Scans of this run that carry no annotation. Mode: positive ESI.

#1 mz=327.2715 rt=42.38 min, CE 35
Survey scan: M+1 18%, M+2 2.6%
- weak, up to 5%: 123.1571 125.0519 129.0468 137.0327 143.1253 169.2052 199.0392 281.2142 291.3422 299.1714
- medium, 5 to 25%: 213.2329 227.0774 249.1331
- strong, over 25%: 309.1584

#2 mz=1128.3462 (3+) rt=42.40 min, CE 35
- medium, 5 to 25%: 799.0332 816.7012
- strong, over 25%: 753.4211 797.0013 825.6152 875.0414 931.5376 988.0356 1023.5510 1080.1318 1337.3271 1634.3965 1733.6472 1790.3767

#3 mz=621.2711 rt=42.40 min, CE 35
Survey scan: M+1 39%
- weak, up to 5%: 487.3050 529.1188 533.2123 590.4201 594.2943
- medium, 5 to 25%: 562.3735 589.2371
- strong, over 25%: 561.3148 593.3301

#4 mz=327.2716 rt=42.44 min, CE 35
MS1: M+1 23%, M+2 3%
- weak, up to 5%: 129.1011 143.1296 151.1143 155.0764 157.1331 169.0788 183.1503 211.0770 281.2364 291.2138 299.2764
- medium, 5 to 25%: 213.1184 227.2394
- strong, over 25%: 309.1940

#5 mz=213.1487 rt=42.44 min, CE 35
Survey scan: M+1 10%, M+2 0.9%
- weak, up to 5%: 163.0589 195.1265
- strong, over 25%: 181.1241

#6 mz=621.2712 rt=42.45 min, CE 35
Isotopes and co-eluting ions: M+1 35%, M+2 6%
- weak, up to 5%: 487.3423 529.1719 534.3839 590.3495 594.3271 603.3429
- medium, 5 to 25%: 533.3138 562.4499 589.3128 593.2899
- strong, over 25%: 561.2723

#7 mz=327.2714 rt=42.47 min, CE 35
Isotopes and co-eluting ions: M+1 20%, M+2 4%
- weak, up to 5%: 109.0400 129.0659 137.0925 141.1741 143.1547 155.0267 169.1646 213.1227 227.1891 253.1927 281.2614 291.2628
- medium, 5 to 25%: 249.2426
- strong, over 25%: 309.1945

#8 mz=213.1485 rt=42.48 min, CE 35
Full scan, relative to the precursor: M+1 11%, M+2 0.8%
- weak, up to 5%: 195.0867
- strong, over 25%: 181.1138

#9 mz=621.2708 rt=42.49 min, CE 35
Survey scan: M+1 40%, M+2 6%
- weak, up to 5%: 487.1658 529.2097 533.3288 590.4297 594.2929
- medium, 5 to 25%: 562.3120 589.2559
- strong, over 25%: 561.2898 593.3429

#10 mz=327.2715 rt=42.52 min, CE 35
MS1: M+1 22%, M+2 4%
- weak, up to 5%: 123.1574 129.1370 143.0554 155.1746 183.1520 185.1714 211.1428 227.0784 281.0156 291.2549
- medium, 5 to 25%: 213.0324 249.3054 308.6805
- strong, over 25%: 309.3160

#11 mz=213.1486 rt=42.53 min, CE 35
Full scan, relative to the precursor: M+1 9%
- weak, up to 5%: 171.1532 195.1621
- strong, over 25%: 181.1418

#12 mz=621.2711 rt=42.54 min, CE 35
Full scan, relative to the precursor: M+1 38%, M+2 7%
- weak, up to 5%: 487.2673 529.1990 594.4833
- medium, 5 to 25%: 533.3395 562.3287 589.2236
- strong, over 25%: 561.2608 593.2973

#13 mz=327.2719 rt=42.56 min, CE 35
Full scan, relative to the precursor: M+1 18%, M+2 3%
- weak, up to 5%: 129.0713 143.1224 151.0279 155.0107 199.1886 213.1222 230.9293 281.0642 291.3017 307.2952
- medium, 5 to 25%: 227.1322 249.1734 310.2667
- strong, over 25%: 309.1410

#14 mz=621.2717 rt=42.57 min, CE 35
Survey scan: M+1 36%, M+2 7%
- weak, up to 5%: 487.3076 529.2105 534.3298 590.3069 594.4696
- medium, 5 to 25%: 533.3046 562.3467 589.2131
- strong, over 25%: 561.2514 593.3023

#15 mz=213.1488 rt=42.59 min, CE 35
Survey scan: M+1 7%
- weak, up to 5%: 192.1388 192.8266 203.9210
- medium, 5 to 25%: 195.1617
- strong, over 25%: 181.1207

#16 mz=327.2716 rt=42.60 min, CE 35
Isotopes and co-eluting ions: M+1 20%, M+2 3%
- weak, up to 5%: 109.1014 123.1501 129.0368 155.0833 169.2075 199.0558 281.2349 291.1665 307.2012
- medium, 5 to 25%: 213.0536 227.0393 249.2669 310.2345
- strong, over 25%: 309.1095

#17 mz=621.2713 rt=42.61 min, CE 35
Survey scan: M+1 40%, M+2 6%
- weak, up to 5%: 487.3548 529.1331 590.3814 594.3438
- medium, 5 to 25%: 533.2905 562.2852 589.2551
- strong, over 25%: 561.2689 593.3251

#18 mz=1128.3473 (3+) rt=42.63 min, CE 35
- medium, 5 to 25%: 1040.2563 1408.4170
- strong, over 25%: 753.7339 797.1851 825.6493 875.1995 931.7667 1023.7993 1080.3021 1224.2961 1634.5591 1733.5194 1734.5725 1790.4838

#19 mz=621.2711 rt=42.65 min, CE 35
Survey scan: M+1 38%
- weak, up to 5%: 487.3245 529.2239 534.3328 563.4055 590.3350
- medium, 5 to 25%: 533.2979 589.2165 594.3470
- strong, over 25%: 561.3269 562.3201 593.3252

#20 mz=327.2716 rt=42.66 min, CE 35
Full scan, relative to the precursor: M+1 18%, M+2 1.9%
- weak, up to 5%: 109.1122 111.1302 143.1506 155.2003 157.1464 169.1813 241.1784 281.1799 291.2240 299.2856
- medium, 5 to 25%: 213.0903 227.1507 249.2453
- strong, over 25%: 309.1660

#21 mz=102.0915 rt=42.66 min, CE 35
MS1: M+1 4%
- weak, up to 5%: 85.1159
- medium, 5 to 25%: 74.2164
- strong, over 25%: 60.1455 81.6666 90.3424

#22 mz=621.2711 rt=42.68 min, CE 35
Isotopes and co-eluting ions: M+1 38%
- weak, up to 5%: 487.3276 488.4136 529.3404 530.2727 533.3149 534.3680 563.3458 595.3923
- medium, 5 to 25%: 589.2847 590.2875 594.4272
- strong, over 25%: 561.3336 562.2735 593.3339

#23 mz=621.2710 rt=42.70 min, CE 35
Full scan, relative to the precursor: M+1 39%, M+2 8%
- weak, up to 5%: 487.3068 529.2623 534.3205 563.2553 590.2314
- medium, 5 to 25%: 533.2698 589.3292 594.3447
- strong, over 25%: 561.3214 562.2699 593.3101

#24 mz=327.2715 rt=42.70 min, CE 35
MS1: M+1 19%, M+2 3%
- weak, up to 5%: 111.0794 129.0734 143.0806 155.1848 157.0219 169.1845 185.0589 198.9865 281.1645 291.2119
- medium, 5 to 25%: 213.1380 227.1173 249.2369
- strong, over 25%: 309.2251

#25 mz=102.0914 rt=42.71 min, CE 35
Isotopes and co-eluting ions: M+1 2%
- weak, up to 5%: 85.1502
- medium, 5 to 25%: 74.2230 89.8261 90.5028
- strong, over 25%: 60.1263 81.6504

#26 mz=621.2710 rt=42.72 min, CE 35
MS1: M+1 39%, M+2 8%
- weak, up to 5%: 487.2871 488.3312 529.2117 530.2462 534.3018 563.4498 603.5427
- medium, 5 to 25%: 533.2753 589.3203 590.3647
- strong, over 25%: 561.2533 562.3431 593.3212 594.3380

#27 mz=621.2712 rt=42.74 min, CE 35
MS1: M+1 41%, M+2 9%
- weak, up to 5%: 487.3301 529.2870 534.3200 563.3069 590.2864
- medium, 5 to 25%: 533.2698 589.2998 594.3079
- strong, over 25%: 561.3331 562.2943 593.3157

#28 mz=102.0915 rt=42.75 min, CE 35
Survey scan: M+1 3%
- medium, 5 to 25%: 74.1193
- strong, over 25%: 60.1445 81.6275 90.4792

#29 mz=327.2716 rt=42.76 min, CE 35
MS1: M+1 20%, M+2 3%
- weak, up to 5%: 128.9587 137.1283 143.1783 155.0895 157.1598 165.1482 198.9651 267.3084 281.2012 299.2321
- medium, 5 to 25%: 213.1685 227.1421 249.1367
- strong, over 25%: 309.2383

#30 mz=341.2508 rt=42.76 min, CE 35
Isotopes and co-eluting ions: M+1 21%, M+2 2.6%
- weak, up to 5%: 151.1613 161.1347 169.0050 173.1452 187.1099 203.2025 213.0749 217.1848 231.2159 245.1395 299.1854 305.2100
- medium, 5 to 25%: 247.2077
- strong, over 25%: 323.2764

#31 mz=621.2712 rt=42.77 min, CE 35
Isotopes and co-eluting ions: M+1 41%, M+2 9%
- weak, up to 5%: 487.3065 488.3685 529.2177 530.2022 534.2960 563.3663
- medium, 5 to 25%: 533.3922 589.3063 590.3567 594.3567
- strong, over 25%: 561.3114 562.3466 593.3506

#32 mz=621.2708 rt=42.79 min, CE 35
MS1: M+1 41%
- weak, up to 5%: 487.2967 488.3359 529.2358 534.3911 563.3554 588.7318 590.2803
- medium, 5 to 25%: 533.3675 589.3688 594.3373
- strong, over 25%: 561.2872 562.3383 593.2761

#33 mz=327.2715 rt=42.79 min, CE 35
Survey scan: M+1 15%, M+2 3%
- weak, up to 5%: 129.0717 141.0811 143.1140 155.1303 169.1597 199.0717 211.1917 227.2141 281.0329 291.3287 299.1804
- medium, 5 to 25%: 213.0792 249.2147
- strong, over 25%: 309.1444

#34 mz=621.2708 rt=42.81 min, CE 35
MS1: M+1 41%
- weak, up to 5%: 487.3665 488.3332 529.2087 530.2128 534.3550 563.2785
- medium, 5 to 25%: 533.3456 589.2479 590.3077 594.3919
- strong, over 25%: 561.3383 562.3198 593.3791

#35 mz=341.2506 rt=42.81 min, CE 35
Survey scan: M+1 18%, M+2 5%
- weak, up to 5%: 149.1534 157.0741 159.1234 163.1784 173.1912 187.1649 203.0819 217.0867 231.1873 245.1977 299.2197 305.2487
- medium, 5 to 25%: 247.1815
- strong, over 25%: 323.3051

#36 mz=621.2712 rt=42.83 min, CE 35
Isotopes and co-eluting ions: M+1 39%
- weak, up to 5%: 487.3100 529.1907 530.3353 534.3369 563.3257 590.3393
- medium, 5 to 25%: 533.3053 589.1734 594.3598
- strong, over 25%: 561.2975 562.3288 593.3217

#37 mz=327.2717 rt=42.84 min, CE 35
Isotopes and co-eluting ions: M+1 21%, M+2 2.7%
- weak, up to 5%: 109.1431 129.1351 131.1418 143.1196 155.1100 157.1212 173.0552 227.2786 281.3166 291.3336 299.1995
- medium, 5 to 25%: 213.1606 249.3037
- strong, over 25%: 309.1825

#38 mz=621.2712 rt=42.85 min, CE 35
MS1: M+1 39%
- weak, up to 5%: 487.3334 488.3126 529.2422 530.2618 534.3666 595.4208
- medium, 5 to 25%: 533.2944 563.4100 589.3195 590.3330
- strong, over 25%: 561.2899 562.2573 593.2740 594.3502

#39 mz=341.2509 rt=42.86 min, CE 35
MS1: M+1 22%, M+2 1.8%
- weak, up to 5%: 109.1210 149.1120 161.1137 173.1066 187.2145 205.2056 217.2655 231.0944 245.1262 299.2241 305.2806
- medium, 5 to 25%: 135.1739 247.2596
- strong, over 25%: 323.2453

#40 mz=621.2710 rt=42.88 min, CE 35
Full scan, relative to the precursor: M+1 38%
- weak, up to 5%: 487.4017 529.1848 534.3757 590.3622
- medium, 5 to 25%: 533.3793 589.2632 594.3480
- strong, over 25%: 561.2798 562.3105 593.3449

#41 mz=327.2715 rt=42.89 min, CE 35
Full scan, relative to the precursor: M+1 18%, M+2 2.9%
- weak, up to 5%: 111.1426 143.1383 155.1959 157.1764 169.0861 197.1620 199.2117 281.0891 291.2815 299.3569
- medium, 5 to 25%: 213.1963 227.0910 249.1414
- strong, over 25%: 309.1889

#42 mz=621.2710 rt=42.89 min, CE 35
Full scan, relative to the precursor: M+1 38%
- weak, up to 5%: 487.3354 488.2172 529.1765 530.2619 534.3655 563.3910
- medium, 5 to 25%: 533.3052 589.3085 590.3113 594.3229
- strong, over 25%: 561.3125 562.3067 593.2899

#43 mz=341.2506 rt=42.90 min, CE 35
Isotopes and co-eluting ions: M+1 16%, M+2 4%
- weak, up to 5%: 149.1643 157.1873 173.0742 182.9787 187.0128 231.1504 245.1783 259.2888 295.1611 299.2719 305.2983
- medium, 5 to 25%: 135.1273 217.2169
- strong, over 25%: 323.2032

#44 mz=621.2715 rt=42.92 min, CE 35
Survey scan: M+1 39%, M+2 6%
- weak, up to 5%: 487.3098 529.2429 530.2668 534.4285 590.2781
- medium, 5 to 25%: 533.3436 589.2430 594.4057
- strong, over 25%: 561.3260 562.3240 593.3102

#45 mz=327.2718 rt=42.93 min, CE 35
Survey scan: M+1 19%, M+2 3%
- weak, up to 5%: 111.1262 129.1103 131.1108 143.1068 155.2050 169.0571 183.2070 197.1027 199.0688 227.1749 281.2638 291.1793
- medium, 5 to 25%: 249.1846
- strong, over 25%: 309.1899

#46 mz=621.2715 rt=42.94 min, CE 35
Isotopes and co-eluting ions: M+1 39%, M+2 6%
- weak, up to 5%: 487.2580 488.2219 529.2522 530.2050 534.3452 563.2624 595.3643
- medium, 5 to 25%: 533.3011 589.2830 590.3351 594.3172
- strong, over 25%: 561.3488 562.3192 593.3621

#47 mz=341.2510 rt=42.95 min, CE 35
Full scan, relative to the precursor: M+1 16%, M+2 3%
- weak, up to 5%: 147.1595 149.1010 157.1744 171.1480 173.0574 183.0938 187.1672 231.1354 245.1723 299.3721 305.3393
- medium, 5 to 25%: 217.1752 247.2562
- strong, over 25%: 323.2178

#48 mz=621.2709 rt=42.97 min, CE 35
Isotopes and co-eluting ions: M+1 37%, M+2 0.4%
- weak, up to 5%: 487.2128 529.3145 534.3640 563.4473 588.6071 590.2754
- medium, 5 to 25%: 533.3256 589.2912 594.3625
- strong, over 25%: 561.3212 562.2977 593.3185

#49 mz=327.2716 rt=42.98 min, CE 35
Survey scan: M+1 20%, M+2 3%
- weak, up to 5%: 129.1325 143.0286 157.0793 169.0988 185.1480 197.0963 253.1460 281.2388 299.2331
- medium, 5 to 25%: 213.1228 227.0616 249.1827 291.3029
- strong, over 25%: 309.2180

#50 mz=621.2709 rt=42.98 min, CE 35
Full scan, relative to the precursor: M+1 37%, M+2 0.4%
- weak, up to 5%: 487.2489 488.3130 529.3004 530.2326 534.3248 563.3498 595.3522
- medium, 5 to 25%: 533.3710 589.2604 590.2895 594.3160
- strong, over 25%: 561.3242 562.2877 593.3638

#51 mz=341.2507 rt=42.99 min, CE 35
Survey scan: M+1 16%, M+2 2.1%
- weak, up to 5%: 109.1508 149.1883 163.1784 169.0883 173.0630 183.1895 187.1869 231.1770 245.1663 259.1593 299.2817
- medium, 5 to 25%: 121.1151 217.1820
- strong, over 25%: 323.2267

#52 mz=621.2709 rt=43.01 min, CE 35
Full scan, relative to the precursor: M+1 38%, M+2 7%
- weak, up to 5%: 487.3082 529.2745 534.3122 563.3803 588.5001 590.3508
- medium, 5 to 25%: 533.3230 589.2701 594.3348
- strong, over 25%: 561.3243 562.3256 593.3138

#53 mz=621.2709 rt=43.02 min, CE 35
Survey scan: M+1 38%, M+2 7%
- weak, up to 5%: 487.3293 488.3339 529.2341 530.3003 534.3635 563.2966
- medium, 5 to 25%: 533.3721 589.2468 590.3273 594.3594
- strong, over 25%: 561.3132 562.3723 593.3515

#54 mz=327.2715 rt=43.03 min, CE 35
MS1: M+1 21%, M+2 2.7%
- weak, up to 5%: 111.1502 129.1263 141.0957 143.1749 155.1343 157.1546 199.1699 227.2101 267.1446 281.2280
- medium, 5 to 25%: 213.2089 249.2697 291.2636
- strong, over 25%: 309.1714

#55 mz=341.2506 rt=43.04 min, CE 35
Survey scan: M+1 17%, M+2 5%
- weak, up to 5%: 143.1181 157.1037 161.1503 163.1815 187.1125 205.2384 231.0802 245.2619 299.2456 305.2911
- medium, 5 to 25%: 121.1231 217.1414 247.1978
- strong, over 25%: 323.2170

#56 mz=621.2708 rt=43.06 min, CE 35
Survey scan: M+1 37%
- weak, up to 5%: 487.3399 529.2078 534.3856 563.3201 590.2752
- medium, 5 to 25%: 533.3246 589.2165 594.3640
- strong, over 25%: 561.2953 562.3264 593.3503

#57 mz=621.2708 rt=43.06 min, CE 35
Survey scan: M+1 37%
- weak, up to 5%: 487.2973 488.4301 529.2442 530.2381 534.3984 563.3530
- medium, 5 to 25%: 533.3123 589.2952 590.2765 594.3451
- strong, over 25%: 561.3194 562.2977 593.2786

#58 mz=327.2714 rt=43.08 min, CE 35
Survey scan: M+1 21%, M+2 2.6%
- weak, up to 5%: 115.1380 129.1459 131.1717 143.1757 155.1387 169.1013 198.9955 267.2127 281.1510
- medium, 5 to 25%: 213.1622 227.1692 249.2566 291.2680
- strong, over 25%: 309.2159

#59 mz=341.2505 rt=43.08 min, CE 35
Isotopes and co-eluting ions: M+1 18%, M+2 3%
- weak, up to 5%: 107.0895 159.0963 161.0615 169.0869 173.1969 183.1789 187.1962 231.1680 243.1850 245.0898 299.1783 305.2248
- medium, 5 to 25%: 217.1463
- strong, over 25%: 323.2114

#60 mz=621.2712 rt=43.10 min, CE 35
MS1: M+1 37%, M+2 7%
- weak, up to 5%: 487.2894 529.3509 534.3661 563.3380 588.7634 590.3429
- medium, 5 to 25%: 533.3583 589.3637 594.3318
- strong, over 25%: 561.3034 562.3154 593.3126

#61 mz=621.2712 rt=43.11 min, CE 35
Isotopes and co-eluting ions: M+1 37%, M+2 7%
- weak, up to 5%: 487.2624 529.2883 530.2363 533.3011 534.2991 563.3493
- medium, 5 to 25%: 589.2471 590.2841 594.3036
- strong, over 25%: 561.3102 562.3084 593.3627

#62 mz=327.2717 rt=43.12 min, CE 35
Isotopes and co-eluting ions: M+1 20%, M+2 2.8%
- weak, up to 5%: 129.0637 131.1395 143.1007 155.0509 165.2054 169.1428 183.1393 281.1477 291.2480 299.3268
- medium, 5 to 25%: 213.1296 227.1451 249.1785
- strong, over 25%: 309.2094

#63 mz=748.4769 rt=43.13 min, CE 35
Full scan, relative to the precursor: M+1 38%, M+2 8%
- weak, up to 5%: 277.2899 313.3094 351.2546 731.0419
- medium, 5 to 25%: 606.7870
- strong, over 25%: 589.4512 607.4271 730.2431

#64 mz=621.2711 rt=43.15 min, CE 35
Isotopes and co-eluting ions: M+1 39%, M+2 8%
- weak, up to 5%: 487.2829 529.2563 534.3502 590.3582
- medium, 5 to 25%: 533.2671 589.3159 594.3356
- strong, over 25%: 561.3502 562.2969 593.2886

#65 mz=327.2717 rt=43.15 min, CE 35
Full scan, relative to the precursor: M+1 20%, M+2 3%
- weak, up to 5%: 97.1188 109.1419 111.1367 129.1479 143.1829 155.1618 199.1397 227.2722 267.2199 281.2475 299.3214
- medium, 5 to 25%: 213.1166 249.0958
- strong, over 25%: 309.1660

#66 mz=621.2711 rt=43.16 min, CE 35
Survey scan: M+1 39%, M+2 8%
- weak, up to 5%: 487.2967 488.2446 529.1852 530.2541 533.3708 534.3561 563.3587
- medium, 5 to 25%: 589.3076 590.2846 594.3276
- strong, over 25%: 561.3143 562.3325 593.2940

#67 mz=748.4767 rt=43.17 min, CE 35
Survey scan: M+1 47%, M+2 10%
- weak, up to 5%: 277.1978 313.2487 351.3875 474.2504 606.2515 712.4345
- strong, over 25%: 589.4125 607.3054 730.3057

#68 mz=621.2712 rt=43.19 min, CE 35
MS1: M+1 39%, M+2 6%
- weak, up to 5%: 487.3006 529.2379 534.3311 590.2968
- medium, 5 to 25%: 533.3296 589.3167 594.3007
- strong, over 25%: 561.3183 562.3340 593.2750

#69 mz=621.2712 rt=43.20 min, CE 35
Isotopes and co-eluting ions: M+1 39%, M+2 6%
- weak, up to 5%: 487.2498 488.3620 529.1959 530.2462 533.2972 534.3588 563.3134
- medium, 5 to 25%: 589.3233 590.3102 594.3174
- strong, over 25%: 561.3137 562.3068 593.2839

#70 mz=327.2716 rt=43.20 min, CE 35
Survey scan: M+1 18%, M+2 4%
- weak, up to 5%: 111.1499 129.0130 131.0815 137.0490 143.1457 155.0872 199.1163 213.2032 241.2058 281.2576 299.3335
- medium, 5 to 25%: 227.1865 249.0914
- strong, over 25%: 309.2610

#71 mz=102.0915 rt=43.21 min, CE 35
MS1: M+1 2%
- weak, up to 5%: 56.0387 61.2276 85.1859
- medium, 5 to 25%: 74.1335 90.3401
- strong, over 25%: 60.1521 81.5779

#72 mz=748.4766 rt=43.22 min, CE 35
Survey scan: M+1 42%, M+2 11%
- weak, up to 5%: 277.1270 351.1589 712.7094
- medium, 5 to 25%: 729.7367
- strong, over 25%: 589.3148 607.2759 730.3821

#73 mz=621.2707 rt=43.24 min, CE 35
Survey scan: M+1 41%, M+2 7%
- weak, up to 5%: 487.2680 488.4416 529.1512 530.3025 534.3415 563.4176 590.3438
- medium, 5 to 25%: 533.3539 589.2601 594.3406
- strong, over 25%: 561.3001 562.3061 593.2594

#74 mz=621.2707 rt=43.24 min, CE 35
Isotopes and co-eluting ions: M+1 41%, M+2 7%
- weak, up to 5%: 487.2842 488.4155 529.2653 530.2803 534.3891 563.3176
- medium, 5 to 25%: 533.3355 589.2861 590.2626 593.3287 594.3208
- strong, over 25%: 561.3524 562.3198

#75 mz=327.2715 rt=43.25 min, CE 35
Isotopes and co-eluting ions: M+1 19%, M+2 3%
- weak, up to 5%: 129.1485 141.0820 143.1154 155.1653 169.1721 183.1738 199.1652 227.1075 281.2417 291.2169 299.3590
- medium, 5 to 25%: 213.1145 249.2144
- strong, over 25%: 309.2267

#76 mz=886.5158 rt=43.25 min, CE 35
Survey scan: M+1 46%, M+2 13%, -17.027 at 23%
- medium, 5 to 25%: 388.1173 726.6651 805.5665 808.5293 842.0909 867.5579
- strong, over 25%: 418.8112 527.6993 649.2314 662.7054 767.4404 768.3658 807.1822 868.5789

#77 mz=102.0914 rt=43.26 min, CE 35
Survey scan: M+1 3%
- weak, up to 5%: 61.1756 84.2096
- medium, 5 to 25%: 74.1975
- strong, over 25%: 60.1527 81.6373 90.2159

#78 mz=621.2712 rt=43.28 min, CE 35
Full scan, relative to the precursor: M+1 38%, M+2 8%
- weak, up to 5%: 487.3334 529.1771 530.2499 534.4012 563.2743 590.4070
- medium, 5 to 25%: 533.3495 589.1558 594.3467
- strong, over 25%: 561.3172 562.3137 593.3410

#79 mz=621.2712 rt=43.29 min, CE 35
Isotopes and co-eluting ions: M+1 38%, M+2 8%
- weak, up to 5%: 487.3162 529.2758 533.3553 534.3311 563.2787
- medium, 5 to 25%: 589.2675 590.2807 594.3445
- strong, over 25%: 561.3665 562.3166 593.3343

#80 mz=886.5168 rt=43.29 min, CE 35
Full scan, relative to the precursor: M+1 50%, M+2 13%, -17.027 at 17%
- medium, 5 to 25%: 609.3246 767.3047
- strong, over 25%: 393.2236 597.5450 650.2725 669.8179 696.5026 724.2108 751.2686 767.9941 800.3566 801.0364 808.3411 868.6545

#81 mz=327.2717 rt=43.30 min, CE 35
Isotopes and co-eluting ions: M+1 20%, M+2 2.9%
- weak, up to 5%: 109.0864 111.0731 129.1248 141.1582 155.1560 169.1152 227.0834 253.2077 267.0780 281.1020 291.2557
- medium, 5 to 25%: 213.1529 249.0964
- strong, over 25%: 309.1544

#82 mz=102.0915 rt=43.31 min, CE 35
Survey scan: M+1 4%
- weak, up to 5%: 61.1160 85.1597
- medium, 5 to 25%: 74.1476
- strong, over 25%: 60.1257 81.5940 90.4638

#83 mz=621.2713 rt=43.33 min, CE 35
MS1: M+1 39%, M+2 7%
- weak, up to 5%: 487.3450 529.2047 534.3787 590.2933
- medium, 5 to 25%: 533.3586 589.2936 594.3327
- strong, over 25%: 561.2798 562.3378 593.3489

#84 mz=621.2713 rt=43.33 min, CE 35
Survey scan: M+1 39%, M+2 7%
- weak, up to 5%: 487.3538 488.3335 529.2241 530.2433 534.3127 563.3125 595.4120
- medium, 5 to 25%: 533.3286 589.2341 590.3793 594.3266
- strong, over 25%: 561.3278 562.3395 593.3237

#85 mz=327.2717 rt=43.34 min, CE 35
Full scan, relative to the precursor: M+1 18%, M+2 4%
- weak, up to 5%: 129.1447 143.1353 155.1424 157.1693 169.1106 199.1190 227.1435 239.2013 281.2253 291.2520 327.2701
- medium, 5 to 25%: 213.2172 249.1883
- strong, over 25%: 309.2175

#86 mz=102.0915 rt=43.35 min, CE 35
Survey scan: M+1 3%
- weak, up to 5%: 85.1578 99.1972
- medium, 5 to 25%: 74.1128
- strong, over 25%: 60.1034 81.6044 90.3997

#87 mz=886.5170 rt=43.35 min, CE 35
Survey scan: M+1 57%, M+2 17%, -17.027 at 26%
- strong, over 25%: 572.3428 579.1486 650.1574 689.6667 724.1841 726.2486 743.6359 750.5244 767.1970 768.4841 785.6575 808.3082 867.2887 868.2588

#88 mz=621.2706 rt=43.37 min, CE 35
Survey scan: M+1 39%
- weak, up to 5%: 487.3154 529.2070 534.2903 563.3282 590.3756
- medium, 5 to 25%: 533.2726 589.2681 594.3270
- strong, over 25%: 561.3157 562.3244 593.2748

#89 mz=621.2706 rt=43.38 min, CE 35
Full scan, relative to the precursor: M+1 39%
- weak, up to 5%: 487.4233 488.3356 529.2278 530.2734 534.3975 563.2724
- medium, 5 to 25%: 533.3718 589.2524 590.3130 594.3719
- strong, over 25%: 561.3242 562.3349 593.3379

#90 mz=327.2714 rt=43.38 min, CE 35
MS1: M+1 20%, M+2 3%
- weak, up to 5%: 129.1363 131.1483 141.1261 143.1366 155.1365 169.2198 199.1463 267.1765 281.1269 291.1783
- medium, 5 to 25%: 213.0999 227.1752 249.3132
- strong, over 25%: 309.1871

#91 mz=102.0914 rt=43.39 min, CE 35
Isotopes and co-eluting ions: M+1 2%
- medium, 5 to 25%: 98.9317
- strong, over 25%: 84.0170 85.0225 89.0306

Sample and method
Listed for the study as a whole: Physcomitrium patens, blank sample
Acquired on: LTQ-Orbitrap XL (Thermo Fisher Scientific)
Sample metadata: organism: Physcomitrium patens; treatment: control; tissue: gametophore
Study: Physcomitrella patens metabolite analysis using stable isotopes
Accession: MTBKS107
